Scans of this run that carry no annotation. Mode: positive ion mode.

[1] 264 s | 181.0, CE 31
121.1 ... 1
132.4 ... 6
133.1 ... 53
134.1 ... 100
135.1 ... 24
136.1 ... 1
138.2 ... 1
139.1 ... 1
145.2 ... 1
149.0 ... 33
161.1 ... 3
162.0 ... 5
163.1 ... 14
164.2 ... 2

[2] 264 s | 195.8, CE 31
70.2 ... 1
89.1 ... 5
101.0 ... 1
107.0 ... 1
133.0 ... 5
134.1 ... 4
135.2 ... 5
136.3 ... 2
137.2 ... 3
138.1 ... 1
139.2 ... 2
149.1 ... 7
150.1 ... 4
151.1 ... 13
152.1 ... 2
153.0 ... 2
154.2 ... 7
159.1 ... 1
163.2 ... 35
164.1 ... 100
165.0 ... 2
166.2 ... 2
167.1 ... 7
168.1 ... 3
177.1 ... 23
178.1 ... 16
179.1 ... 4
181.5 ... 1

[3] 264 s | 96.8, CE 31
55.2 ... 70
57.3 ... 5
67.1 ... 12
68.1 ... 2
69.2 ... 100
79.1 ... 100

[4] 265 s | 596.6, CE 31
199.1 ... 8
207.6 ... 5
221.1 ... 12
229.6 ... 11
243.1 ... 8
251.5 ... 9
264.9 ... 7
273.5 ... 9
285.4 ... 7
291.2 ... 7
295.6 ... 12
300.1 ... 5
305.9 ... 10
309.0 ... 4
320.4 ... 13
329.4 ... 5
335.1 ... 9
349.6 ... 5
364.4 ... 10
393.8 ... 5
555.3 ... 6
556.2 ... 5
561.4 ... 13
570.1 ... 5
576.1 ... 9
578.3 ... 4
579.2 ... 6
585.1 ... 100

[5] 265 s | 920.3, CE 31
719.7 ... 41
801.2 ... 33
805.1 ... 30
813.5 ... 21
817.6 ... 37
828.2 ... 24
833.8 ... 41
837.1 ... 45
837.9 ... 31
848.1 ... 31
865.9 ... 28
866.9 ... 65
874.0 ... 41
875.0 ... 100
876.6 ... 31
878.6 ... 21
886.1 ... 47
886.9 ... 20
891.3 ... 37
892.1 ... 24
898.8 ... 37
901.6 ... 29
902.5 ... 23
904.8 ... 38
905.6 ... 29
909.0 ... 31
910.1 ... 48
920.3 ... 36

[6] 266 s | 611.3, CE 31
199.2 ... 9
221.1 ... 24
229.7 ... 18
243.1 ... 12
251.6 ... 21
265.0 ... 10
270.8 ... 10
273.5 ... 15
285.5 ... 8
291.2 ... 9
295.7 ... 12
300.2 ... 11
305.9 ... 11
314.8 ... 10
320.5 ... 20
335.1 ... 10
344.2 ... 7
349.7 ... 15
355.1 ... 10
364.5 ... 13
393.9 ... 7
423.1 ... 7
525.9 ... 6
570.3 ... 11
576.0 ... 20
590.8 ... 18
593.6 ... 8
599.7 ... 100

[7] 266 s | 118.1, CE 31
57.2 ... 2
72.1 ... 100
85.1 ... 3
100.1 ... 2

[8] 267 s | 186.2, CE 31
109.1 ... 4
110.1 ... 91
111.1 ... 11
123.2 ... 14
125.1 ... 6
126.1 ... 10
129.0 ... 6
138.2 ... 5
139.2 ... 14
140.2 ... 11
141.0 ... 9
142.0 ... 4
143.1 ... 8
145.1 ... 4
149.1 ... 13
150.1 ... 4
151.1 ... 9
153.1 ... 20
154.0 ... 11
155.1 ... 6
157.0 ... 20
158.1 ... 13
159.2 ... 11
167.1 ... 100
168.3 ... 54
169.0 ... 65
170.0 ... 9
186.1 ... 5

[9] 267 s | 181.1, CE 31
132.2 ... 4
133.2 ... 62
134.1 ... 100
135.1 ... 23
136.1 ... 1
137.1 ... 1
149.0 ... 27
153.0 ... 1
161.0 ... 2
162.0 ... 4
163.0 ... 7
164.0 ... 2

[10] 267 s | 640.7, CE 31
221.1 ... 20
229.6 ... 19
243.0 ... 19
251.6 ... 17
265.1 ... 17
270.7 ... 9
273.5 ... 20
276.5 ... 10
285.5 ... 18
291.2 ... 20
295.3 ... 18
300.1 ... 14
306.0 ... 13
309.0 ... 8
314.8 ... 11
317.7 ... 9
320.6 ... 22
335.1 ... 19
349.9 ... 19
364.5 ... 9
570.0 ... 8
584.5 ... 9
599.6 ... 25
605.4 ... 22
614.2 ... 14
620.1 ... 29
623.6 ... 8
629.0 ... 100

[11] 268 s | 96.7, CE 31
55.0 ... 92
67.1 ... 13
68.6 ... 13
69.2 ... 100
79.1 ... 81
81.2 ... 3
97.1 ... 2

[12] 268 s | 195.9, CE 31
89.0 ... 3
97.1 ... 1
105.1 ... 3
107.2 ... 1
121.2 ... 1
133.2 ... 4
134.2 ... 2
135.1 ... 3
136.0 ... 2
137.0 ... 4
138.2 ... 1
139.1 ... 1
149.1 ... 5
150.4 ... 3
151.1 ... 23
152.2 ... 3
153.2 ... 3
154.2 ... 5
163.2 ... 29
164.0 ... 100
165.1 ... 1
167.1 ... 7
168.3 ... 2
177.0 ... 15
178.1 ... 14
179.1 ... 6
181.7 ... 2
196.3 ... 1

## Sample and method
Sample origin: Rattus norvegicus
Acquired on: Thermo Q Exactive Orbitrap
Sample: method: positive mode, reversed phase C18-PFP; material: brain tissue; chromatography: Reversed phase; ACE Excel 2 C18-PFP (100 x 2.1mm, 2um)
Dataset: Cocaine administration and withdrawal
